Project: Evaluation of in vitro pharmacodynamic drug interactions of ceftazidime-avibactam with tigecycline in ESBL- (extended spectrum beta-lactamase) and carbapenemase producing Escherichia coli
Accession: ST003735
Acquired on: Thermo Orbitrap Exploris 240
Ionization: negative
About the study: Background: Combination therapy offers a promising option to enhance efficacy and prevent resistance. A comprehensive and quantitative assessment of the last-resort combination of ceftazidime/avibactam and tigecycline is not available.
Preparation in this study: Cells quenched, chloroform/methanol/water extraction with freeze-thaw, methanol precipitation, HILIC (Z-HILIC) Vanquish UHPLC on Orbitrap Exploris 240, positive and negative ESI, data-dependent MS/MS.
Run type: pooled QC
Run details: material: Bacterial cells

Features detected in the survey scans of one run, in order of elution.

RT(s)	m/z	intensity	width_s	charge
80	105.046	4.2e5	3	-
80	148.052	4.1e5	3	-
80	123.057	4.1e5	3	-
80	138.067	3.7e5	3	-
80	110.036	3.5e5	3	-
80	173.083	3.4e5	4	-
80	96.057	3.3e5	3	-
80	69.009	3.3e5	4	-
80	205.073	3.2e5	4	-
80	108.020	3.2e5	4	-
80	161.083	3.1e5	4	-
80	150.067	3.1e5	3	-
80	177.078	3.1e5	4	-
80	149.047	3.0e5	3	-
80	95.025	3.0e5	3	-
80	134.073	2.7e5	3	-
80	174.079	2.6e5	4	-
80	158.047	2.6e5	4	-
80	146.073	2.5e5	5	-
80	89.015	2.5e5	3	-
80	162.079	2.3e5	3	-
80	108.057	2.2e5	5	-
80	162.067	2.2e5	4	-
80	189.078	2.1e5	5	-
80	249.150	2.1e5	9	-
80	160.063	2.1e5	4	-
80	185.083	2.0e5	6	-
80	121.041	1.9e5	3	-
80	190.074	1.9e5	3	-
80	119.036	1.9e5	4	-
80	199.074	1.9e5	3	-
80	117.021	1.9e5	3	-
80	143.036	1.8e5	3	-
80	93.010	1.7e5	3	-
80	165.078	1.6e5	4	-
80	156.057	1.5e5	4	-
80	81.046	1.5e5	4	-
80	173.047	1.5e5	4	-
80	148.063	1.4e5	4	-
80	80.025	1.4e5	3	-
80	314.928	1.4e5	13	-
80	160.052	1.3e5	4	-
80	164.047	1.3e5	6	-
80	146.036	1.3e5	3	-
80	94.041	1.2e5	5	-
80	135.031	1.1e5	3	-
80	200.058	1.1e5	3	-
80	146.047	1.1e5	4	-
80	137.036	1.1e5	4	-
80	114.936	1.0e5	6	-
80	98.036	9.8e4	3	-
80	258.958	9.0e4	14	-
80	688.984	8.7e4	12	-
80	123.068	8.5e4	3	-
80	174.067	7.4e4	7	-
80	135.057	7.1e4	6	-
81	144.057	3.2e5	3	-
81	309.175	3.1e5	11	-
81	135.068	2.5e5	3	-
81	353.201	2.3e5	14	-
81	142.041	1.4e5	4	-
81	191.094	1.1e5	4	-
81	230.105	7.5e4	13	-
81	434.862	7.1e4	9	-
81	265.148	1.1e6	23	-
81	351.221	2.8e5	21	1
81	166.054	2.8e5	24	-
81	334.939	2.0e5	16	1
81	219.103	1.6e5	6	-
81	229.084	9.2e4	16	-
81	374.895	8.6e4	16	-
81	241.181	8.4e4	8	-
81	735.508	7.5e4	14	-
81	194.974	7.5e4	7	-
81	114.934	7.4e4	14	-
81	215.129	7.0e4	6	-
82	216.089	1.5e5	8	-
82	176.094	8.4e4	8	-
82	203.094	8.2e4	8	-
82	170.073	8.1e4	6	-
82	249.090	7.5e4	10	-
82	61.020	7.2e4	4	-
83	136.991	1.4e5	21	-
83	397.227	1.4e5	18	-
83	111.022	1.0e5	4	-
83	156.999	9.2e4	19	-
83	419.245	8.7e4	4	-
83	312.899	7.0e4	8	-
83	131.037	3.7e5	3	-
83	225.111	3.1e5	4	-
83	699.478	1.6e5	21	2
83	241.085	1.2e5	8	-
83	349.169	9.1e4	3	-
84	239.096	2.4e5	4	-
84	235.122	1.4e5	32	-
84	121.029	1.1e5	18	-
84	112.017	9.4e4	14	-
84	311.181	8.8e4	3	-
84	61.982	8.2e4	17	-
84	441.253	8.2e4	11	-
84	695.476	7.7e4	11	-
85	155.002	2.2e6	13	1
85	155.108	5.0e5	4	-
85	239.129	3.1e5	4	-
85	117.929	1.9e5	21	-
85	315.254	1.5e5	6	-
85	245.029	1.4e5	14	-
85	341.207	9.7e4	15	-
86	116.929	1.6e6	23	-
86	263.129	3.4e5	4	1
86	86.000	2.4e5	24	-
86	193.023	1.3e5	11	-
86	305.127	1.1e5	10	-
86	279.111	9.9e4	10	-
86	299.160	9.8e4	8	-
86	183.011	8.9e4	7	-
86	276.100	8.2e4	7	-
86	269.116	7.9e4	4	-
86	65.015	2.2e6	6	-
86	687.980	4.1e5	21	-
86	686.972	3.4e5	21	-
86	169.124	2.4e5	3	-
86	713.494	1.8e5	23	-
86	156.001	1.4e5	21	-
86	337.206	1.3e5	19	-
86	185.001	1.2e5	2	-
86	227.165	9.1e4	19	-
86	214.145	7.6e4	14	-
86	241.073	7.3e4	8	-
86	255.197	7.1e4	14	-
87	162.983	1.7e5	6	-
87	299.259	1.7e5	12	-
87	685.462	1.2e5	20	2
87	118.993	9.7e4	5	-
87	363.222	7.9e4	2	-
87	197.155	7.6e4	5	-
88	305.216	8.0e5	14	1
88	201.113	7.8e5	3	-
88	673.964	3.3e5	19	1
88	672.957	1.4e5	13	-
88	369.302	9.0e4	11	-
88	467.141	4.9e5	6	1
88	356.172	4.6e5	5	1
88	700.988	4.3e5	21	-
88	319.231	3.4e5	10	-
88	389.164	2.2e5	5	-
88	337.185	1.9e5	9	-
88	659.447	1.1e5	17	2
88	99.009	1.1e5	9	-
88	513.322	1.0e5	3	-
88	586.374	9.9e4	4	-
89	220.147	1.4e6	5	1
89	329.153	1.1e6	6	1
89	375.179	8.0e5	5	1
89	391.153	3.3e5	5	-
89	431.211	3.3e5	5	1
89	427.185	3.0e5	5	-
89	227.105	2.8e5	7	-
89	73.295	2.3e5	4	-
89	266.116	2.0e5	14	-
89	298.025	1.8e5	10	-
89	430.235	1.8e5	5	-
89	307.159	1.7e5	6	-
89	625.315	1.5e5	3	-
89	443.160	1.4e5	4	-
89	278.116	1.3e5	16	-
89	374.209	1.2e5	5	-
89	237.113	1.1e5	3	-
89	351.135	1.0e5	4	-
89	254.116	1.0e5	17	-
89	73.294	8.9e4	6	-
89	172.071	8.3e4	11	-
89	88.004	7.0e4	9	-
89	157.052	9.6e5	10	-
89	159.068	7.8e5	7	-
89	191.108	4.5e5	4	-
89	609.340	3.2e5	4	1
89	210.079	2.4e5	6	-
89	239.105	2.4e5	13	-
89	201.090	2.0e5	6	-
89	187.063	2.0e5	7	-
89	98.025	1.8e5	23	-
89	214.074	1.8e5	7	-
89	114.936	1.5e5	5	-
89	253.121	9.9e4	11	-
89	218.105	8.9e4	9	-
89	226.110	8.8e4	4	-
89	282.099	8.8e4	5	-
90	323.169	3.7e5	8	1
90	211.095	1.8e5	3	-
90	233.155	1.8e5	5	-
90	192.116	1.3e5	4	-
90	226.085	1.1e5	9	-
90	96.009	1.0e5	9	-
90	228.101	7.3e4	13	-
91	271.228	4.6e5	8	1
91	269.212	4.0e5	6	1
91	105.046	3.9e5	7	-
91	673.462	3.8e5	21	-
91	148.052	3.7e5	12	-
